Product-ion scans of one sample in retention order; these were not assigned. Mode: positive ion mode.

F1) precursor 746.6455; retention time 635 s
189.1067 5
227.1260 5
309.2765 100
310.2784 13
311.2820 8
337.1070 5
505.3285 4
709.5225 4
743.5730 5
746.6505 6

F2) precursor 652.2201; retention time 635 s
107.0824 1
153.0869 1
255.2300 1
337.1021 100
338.1089 16
339.1103 4
340.1064 2
361.2412 1
649.4971 1

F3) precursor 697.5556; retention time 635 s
237.2524 8
283.1129 8
311.2900 9
355.2818 7
387.2498 13
396.2826 7
417.2227 14
629.4440 11
695.5447 15
697.5551 100

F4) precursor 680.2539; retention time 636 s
199.1648 7
200.1785 2
283.2606 19
284.2622 4
337.1006 42
338.1054 6
365.1335 100
366.1364 22
367.1400 5
678.5267 3

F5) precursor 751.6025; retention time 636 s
158.9595 9
309.2744 17
310.2784 12
311.2812 14
465.3649 6
617.3763 6
749.5118 13
749.5919 8
749.6501 6
751.6006 100

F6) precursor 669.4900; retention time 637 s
173.1139 4
201.0690 3
228.2009 5
321.2442 4
325.1984 10
365.1317 12
666.5521 6
667.4897 4
667.5415 5
669.4894 100

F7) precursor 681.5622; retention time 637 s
199.1658 4
284.2672 7
337.1030 44
338.1058 8
365.1333 100
366.1377 22
401.2213 4
679.5244 3
679.5713 3
681.5629 36

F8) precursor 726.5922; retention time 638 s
175.1295 15
199.1671 8
285.2578 7
331.2082 7
337.1006 20
365.1360 9
723.4902 12
723.5733 23
723.9828 7
726.5910 100

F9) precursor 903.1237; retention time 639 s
175.1300 22
215.1436 20
233.1716 25
273.1824 20
679.4488 19
899.6777 24
900.1480 41
900.6420 49
901.1463 39
903.1233 100

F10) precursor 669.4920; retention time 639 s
325.2017 16
329.2020 13
341.3072 8
353.1939 8
365.1355 29
385.2314 8
387.2540 9
667.4834 13
667.5477 10
669.4913 100

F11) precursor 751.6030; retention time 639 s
149.0948 8
223.1328 5
237.1083 6
309.2740 21
310.2773 28
441.2496 7
505.2945 5
747.6456 7
749.5841 5
751.5974 100

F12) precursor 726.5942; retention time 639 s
285.2660 10
313.1869 7
337.1012 18
411.3549 13
445.2896 10
723.5082 13
723.6091 11
724.5176 7
724.5870 9
726.5949 100

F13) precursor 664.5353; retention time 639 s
151.0912 12
177.1062 20
226.9476 25
227.1970 100
283.2637 21
312.2970 12
325.1934 17
365.1317 21
661.4705 15
662.5322 13

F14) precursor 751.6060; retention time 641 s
118.0928 4
131.0847 6
309.2745 20
310.2771 8
311.2872 8
683.4614 6
733.5546 4
749.5134 5
749.5844 12
751.6024 100

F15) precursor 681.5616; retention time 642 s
283.2625 4
284.2643 5
337.1026 46
338.1033 12
365.1339 100
366.1386 21
367.1406 3
401.2291 7
679.5621 4
681.5610 55

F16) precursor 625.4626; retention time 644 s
195.1002 9
308.3138 4
315.1558 4
317.1701 10
345.2122 5
357.2676 4
405.3521 4
623.4390 5
623.5165 10
625.4608 100

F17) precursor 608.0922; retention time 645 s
115.0725 43
117.0849 39
175.1324 68
233.1711 52
331.2085 34
389.2463 81
447.2881 100
448.2962 33
505.3330 69
563.3795 42

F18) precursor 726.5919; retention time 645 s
149.1260 4
262.2530 5
279.0845 6
284.2603 5
285.2702 5
297.0937 8
318.1362 5
340.2077 6
723.5690 13
726.5889 100

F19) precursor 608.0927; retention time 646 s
117.0874 67
157.1192 44
175.1292 82
233.1723 41
291.2147 41
380.2459 43
389.2473 89
447.2902 93
505.3350 100
563.3757 69

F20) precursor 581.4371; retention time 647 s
107.0753 3
109.0731 3
121.1073 3
145.0895 3
228.2000 5
299.1602 11
313.2047 3
321.2063 3
579.4953 9
581.4387 100

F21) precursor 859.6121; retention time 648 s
117.0864 20
157.1180 12
175.1290 17
233.1732 14
309.2722 10
855.6410 23
856.6481 22
856.7151 9
857.6411 26
859.6134 100

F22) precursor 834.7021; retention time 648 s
117.0879 8
175.1314 10
207.1002 7
233.1744 7
309.2756 100
310.2743 19
764.5638 69
765.5701 45
831.6531 8
834.6987 19

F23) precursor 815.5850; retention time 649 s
215.1031 9
337.1005 14
499.3716 17
501.3811 18
653.5961 10
811.6228 18
812.6292 15
813.5677 11
813.6360 26
815.5825 100

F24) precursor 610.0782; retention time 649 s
186.1214 42
233.1719 58
331.2105 35
389.2491 68
409.2580 49
447.2942 92
505.3361 52
563.3771 52
607.4890 33
610.0784 100

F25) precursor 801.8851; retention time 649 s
115.0704 26
119.0484 50
133.0836 94
147.0432 27
163.0756 44
189.0912 31
207.1003 100
251.1286 54
799.5757 33
801.8762 39

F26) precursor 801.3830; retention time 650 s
133.0823 100
145.0656 29
147.0456 33
163.0744 66
177.1101 27
207.1028 86
251.1270 38
295.1502 25
799.5681 43
801.3774 25

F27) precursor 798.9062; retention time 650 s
89.0549 46
133.0831 100
163.0745 56
177.1098 32
207.1005 43
227.1997 28
233.1232 36
251.1296 82
795.6248 59
796.6360 84

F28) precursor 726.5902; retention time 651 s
115.0702 4
227.2004 8
279.0792 5
283.2694 4
294.1305 5
496.8342 5
661.4514 5
723.5764 21
724.5797 19
726.5933 100

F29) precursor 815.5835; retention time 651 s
337.1018 15
338.1059 8
365.1362 11
501.4034 13
634.5792 23
811.6295 27
812.6357 15
813.5760 20
813.6455 25
815.5788 100

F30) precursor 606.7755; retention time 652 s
117.0872 80
175.1315 49
186.1223 42
233.1718 58
273.1808 41
389.2478 90
447.2876 70
505.3303 100
563.3754 72
603.4518 83

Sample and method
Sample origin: Homo sapiens
Acquired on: maXis
Study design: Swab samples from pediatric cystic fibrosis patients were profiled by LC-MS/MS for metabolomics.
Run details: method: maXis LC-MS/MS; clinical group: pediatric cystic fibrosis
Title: Pediatric CF samples
